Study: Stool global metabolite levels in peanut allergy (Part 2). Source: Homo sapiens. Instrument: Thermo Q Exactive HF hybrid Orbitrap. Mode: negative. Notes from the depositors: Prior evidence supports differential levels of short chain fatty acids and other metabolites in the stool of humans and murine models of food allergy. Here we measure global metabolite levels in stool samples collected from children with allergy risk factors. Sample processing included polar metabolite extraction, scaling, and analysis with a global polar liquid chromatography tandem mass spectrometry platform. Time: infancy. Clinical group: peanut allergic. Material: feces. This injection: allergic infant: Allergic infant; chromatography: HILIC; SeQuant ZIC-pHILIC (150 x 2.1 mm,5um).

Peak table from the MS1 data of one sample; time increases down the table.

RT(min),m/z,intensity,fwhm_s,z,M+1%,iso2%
3.12,291.1601,1.2e5,13,-,-,-
3.12,400.1430,9.9e4,10,-,-,-
3.12,333.1706,8.1e4,9,-,-,-
3.12,265.6440,5.9e4,23,-,-,-
3.12,244.1311,5.6e4,11,-,-,-
3.15,252.1730,2.0e5,26,-,-,-
3.15,165.0405,1.2e5,19,-,-,-
3.15,240.1093,1.1e5,23,-,-,-
3.15,248.1522,9.5e4,17,-,-,-
3.15,301.1660,9.3e4,19,-,-,-
3.15,246.1165,8.4e4,8,-,-,-
3.15,528.2723,8.2e4,15,-,-,-
3.15,365.1971,6.5e4,18,-,-,-
3.15,190.1281,6.1e4,15,-,-,-
3.18,267.6634,2.6e5,20,-,-,-
3.18,487.2354,1.7e5,15,-,-,-
3.18,274.1860,1.6e5,32,-,-,-
3.18,185.1113,1.3e5,13,-,-,-
3.18,214.1445,1.2e5,15,-,-,-
3.18,273.1784,1.2e5,20,-,-,-
3.18,351.1810,9.8e4,17,-,-,-
3.18,227.1649,6.7e4,10,-,-,-
3.18,536.3338,6.5e4,13,-,-,-
3.18,239.1470,6.3e4,15,-,-,-
3.18,325.2017,5.8e4,13,-,-,-
3.22,285.1818,2.6e5,13,-,-,-
3.22,217.1443,2.5e5,13,-,-,-
3.22,187.0881,2.1e5,13,-,-,-
3.22,262.1228,2.1e5,27,-,-,-
3.22,447.3116,1.3e5,17,-,-,-
3.22,331.1763,1.2e5,13,-,-,-
3.22,270.6219,1.2e5,15,-,-,-
3.22,245.1358,1.2e5,8,-,-,-
3.22,523.3643,1.1e5,30,-,-,-
3.22,223.1812,1.1e5,9,-,-,-
3.22,155.1070,1.0e5,9,-,-,-
3.22,389.4076,1.0e5,8,-,-,-
3.22,375.1842,9.4e4,9,-,-,-
3.22,218.1862,9.1e4,17,-,-,-
3.22,491.3020,8.0e4,25,-,-,-
3.22,260.1071,7.4e4,13,-,-,-
3.22,517.2835,6.8e4,9,-,-,-
3.25,329.2330,2.9e5,21,-,-,-
3.25,238.1570,2.8e5,34,2,32,-
3.25,497.3481,2.4e5,25,1,29,-
3.25,232.0938,2.4e5,17,-,-,-
3.25,317.1141,2.3e5,14,-,-,-
3.25,625.3235,1.9e5,17,1,41,-
3.25,317.1792,1.7e5,17,-,-,-
3.25,309.1819,1.6e5,11,-,-,-
3.25,237.1493,1.5e5,28,-,-,-
3.25,268.6531,1.3e5,23,-,-,-
3.25,292.1323,1.1e5,35,-,-,-
3.25,286.6037,1.0e5,8,-,-,-
3.25,201.1129,1.0e5,19,-,-,-
3.25,387.1843,9.9e4,15,-,-,-
3.25,169.6411,8.6e4,9,-,-,-
3.25,369.2282,7.9e4,19,-,-,-
3.25,177.0914,5.8e4,11,-,-,-
3.27,494.2875,3.0e5,16,1,31,-
3.27,165.9785,2.0e5,17,-,-,-
3.27,485.5442,1.8e5,36,-,-,-
3.27,255.0700,1.5e5,11,-,-,-
3.27,255.1145,1.5e5,24,-,-,-
3.27,315.1816,1.4e5,21,-,-,-
3.27,185.1178,1.3e5,21,-,-,-
3.27,247.9314,1.3e5,14,-,-,-
3.27,342.2393,1.3e5,11,-,-,-
3.27,431.2105,1.2e5,15,-,-,-
3.27,223.1260,1.1e5,11,-,-,-
3.27,284.1988,1.1e5,15,-,-,-
3.27,263.6277,1.1e5,17,-,-,-
3.27,288.6195,9.9e4,11,-,-,-
3.27,231.1236,8.3e4,15,-,-,-
3.27,114.9354,6.6e4,15,-,-,-
3.31,259.1185,2.1e5,11,-,-,-
3.31,259.1625,2.0e5,23,-,-,-
3.31,403.2082,1.9e5,11,-,-,-
3.31,322.2021,1.5e5,11,-,-,-
3.31,467.2110,1.4e5,13,-,-,-
3.31,430.2074,1.2e5,9,-,-,-
3.31,313.6729,1.1e5,16,-,-,-
3.31,239.0921,1.1e5,15,-,-,-
3.31,274.6036,9.9e4,21,-,-,-
3.34,222.0803,3.4e5,10,-,-,-
3.34,495.3327,2.9e5,28,-,-,-
3.34,140.0709,1.9e5,8,-,-,-
3.34,198.1131,1.8e5,15,-,-,-
3.34,169.5622,1.7e5,11,-,-,-
3.34,321.1706,1.4e5,13,-,-,-
3.34,591.3390,1.4e5,13,-,-,-
3.34,425.2901,1.3e5,24,-,-,-
3.34,257.9932,1.3e5,10,-,-,-
3.34,315.1348,1.2e5,12,-,-,-
3.34,200.0414,1.1e5,8,-,-,-
3.34,126.0164,1.1e5,16,-,-,-
3.34,419.2658,9.3e4,11,-,-,-
3.34,247.6428,7.9e4,13,-,-,-
3.34,107.8786,5.9e4,30,-,-,-
3.37,211.1334,3.5e5,27,-,-,-
